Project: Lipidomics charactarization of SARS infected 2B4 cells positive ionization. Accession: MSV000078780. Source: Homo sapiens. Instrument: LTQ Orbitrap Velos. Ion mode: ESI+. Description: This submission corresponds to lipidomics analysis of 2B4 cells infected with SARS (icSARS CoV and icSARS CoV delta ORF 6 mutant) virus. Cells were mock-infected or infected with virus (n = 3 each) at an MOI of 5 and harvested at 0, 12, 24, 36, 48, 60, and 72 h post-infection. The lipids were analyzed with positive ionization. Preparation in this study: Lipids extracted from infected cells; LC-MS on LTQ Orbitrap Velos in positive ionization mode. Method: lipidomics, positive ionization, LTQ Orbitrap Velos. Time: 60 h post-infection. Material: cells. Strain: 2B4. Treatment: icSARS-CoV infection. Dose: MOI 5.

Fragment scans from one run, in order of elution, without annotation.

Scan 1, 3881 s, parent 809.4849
strong (>30%): 184.0148 417.4501 435.4205 749.5582 750.6340
medium (5-30%): 537.5540 626.5959 684.6749 685.7768 792.6241

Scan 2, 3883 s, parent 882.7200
strong (>30%): 183.9922 536.4917 622.6232 865.6202
medium (5-30%): 283.0293 535.5017 537.6346 623.5697 823.8048 847.7363

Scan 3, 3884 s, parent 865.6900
strong (>30%): 197.0043 197.9928 669.7432 783.6382 806.6863 833.6996 834.6833 847.7118
medium (5-30%): 681.7670 769.6133

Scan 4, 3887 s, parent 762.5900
strong (>30%): 184.0126
medium (5-30%): 184.9876 185.9910 577.5399
weak (<5%): 378.2490 621.5866

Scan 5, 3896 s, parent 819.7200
strong (>30%): 184.0721
medium (5-30%): 95.0850 109.1004 121.1002 185.0758 463.2162 522.4559 547.4680 548.4709 574.4863

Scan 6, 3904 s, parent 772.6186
strong (>30%): 183.9918
medium (5-30%): 631.5660 729.4689
weak (<5%): 185.0153 460.2723 504.3463 713.4919 730.5634 754.7635 755.6317

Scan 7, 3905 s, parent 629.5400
strong (>30%): 341.2725 342.2669
medium (5-30%): 271.1798 289.2148 343.2669 345.2460 611.4137
weak (<5%): 267.2168 555.6129 612.5421

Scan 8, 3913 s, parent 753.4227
strong (>30%): 361.3321 362.2672 379.3787 392.2812 393.2714 735.7393
medium (5-30%): 364.2758 365.3111 612.5438 736.4700

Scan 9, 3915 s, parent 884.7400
strong (>30%): 184.0123 867.7625
medium (5-30%): 282.9638 537.5380 551.5535 563.5424 565.6184 603.5957 624.6186 625.5581

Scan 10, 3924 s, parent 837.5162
strong (>30%): 445.4458 463.4797 652.5736 778.6514
medium (5-30%): 183.9913 339.9651 651.5887 777.6304 819.8990 820.5681

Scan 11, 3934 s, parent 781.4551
strong (>30%): 389.3792 407.3792 508.4549 509.4348 510.4506 523.4878 524.4764 535.4730 536.4753 764.5493

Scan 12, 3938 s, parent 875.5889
strong (>30%): 501.5459 519.5497
medium (5-30%): 321.9691 575.5965 576.5201 604.6260 619.5848 647.5830 690.6953 858.6147

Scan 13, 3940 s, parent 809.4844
strong (>30%): 183.9853 417.4146 435.4183 749.5318 750.5293
medium (5-30%): 536.5583 537.5150 538.4900 791.8449 792.6054

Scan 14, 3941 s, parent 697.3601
strong (>30%): 323.2682 679.7089 680.3600
medium (5-30%): 305.2813 311.2582 339.9825 573.4904 599.5638 678.7371

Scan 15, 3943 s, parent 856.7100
strong (>30%): 184.0033 537.5089
medium (5-30%): 509.4332 583.5132 597.5150 715.7601 769.5131 797.5643 839.7383
weak (<5%): 796.6789

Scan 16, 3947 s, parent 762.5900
strong (>30%): 184.0098 577.5292
medium (5-30%): 185.0143 186.0143 621.6295
weak (<5%): 378.3235 744.4785

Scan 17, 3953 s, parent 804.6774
strong (>30%): 184.0397 605.5898
medium (5-30%): 522.5553 550.5293 575.6112 576.6344 619.6129 663.7162 745.5220 786.7534

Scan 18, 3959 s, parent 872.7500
strong (>30%): 855.7693
medium (5-30%): 524.5004 550.5137 551.4965 573.5063 598.5005 599.5245 601.5472 603.5267 627.5367

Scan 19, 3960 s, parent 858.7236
strong (>30%): 184.0254 841.7457
medium (5-30%): 549.4836 559.5568 561.4893 573.4855 577.5495 585.5084 587.5198 823.7672

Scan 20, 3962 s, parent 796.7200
strong (>30%): 496.4756 497.4568 522.5003 523.4935 550.5187 551.5080
medium (5-30%): 524.5108 525.5025 579.5446 779.7371

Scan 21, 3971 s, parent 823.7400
strong (>30%): 522.5055 523.4954 524.5005 549.5191 550.5272 551.5385 552.5173 577.5467 578.5489 806.7698

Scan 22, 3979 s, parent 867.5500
strong (>30%): 473.5073 474.5248 475.4898 491.5134 492.5186 493.5146 850.3837
medium (5-30%): 339.9518 782.6243 808.7592

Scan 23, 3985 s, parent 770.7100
strong (>30%): 496.4738 497.4756 524.5209 525.5076
medium (5-30%): 184.0244 495.4734 523.5031 552.5345 553.5496 629.5765

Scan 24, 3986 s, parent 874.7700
strong (>30%): 574.5232 575.5154 577.5383 602.5493 603.5414 857.7778
medium (5-30%): 573.5465 576.5246 601.5609 839.7795

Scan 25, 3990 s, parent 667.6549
strong (>30%): 543.5969 544.5634 611.4831 649.5739 658.9187
medium (5-30%): 284.2605 311.2444 313.2633 650.4629 659.5380

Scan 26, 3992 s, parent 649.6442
strong (>30%): 169.0917 183.1078 225.1729 239.1747 253.2846 297.2148 337.3688 375.3585 393.3414 631.5842

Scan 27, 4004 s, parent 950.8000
strong (>30%): 603.5699 604.5701 605.5402 933.8094
medium (5-30%): 311.1895 606.2038 649.5370 650.5428 651.5501 915.7777

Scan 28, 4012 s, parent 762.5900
strong (>30%): 184.0122
medium (5-30%): 184.9926 185.9913 577.5199
weak (<5%): 378.2745 621.5522 744.7423

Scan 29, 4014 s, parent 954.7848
strong (>30%): 626.5178 650.5203 671.4933 672.4993
medium (5-30%): 351.2264 602.8188 603.5331 604.5330 625.5128 649.5067

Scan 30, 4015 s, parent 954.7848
strong (>30%): 609.5175 626.5421 671.5291 672.5291 697.5438 937.8219
medium (5-30%): 625.5398 673.5505
weak (<5%): 611.6365 627.5278
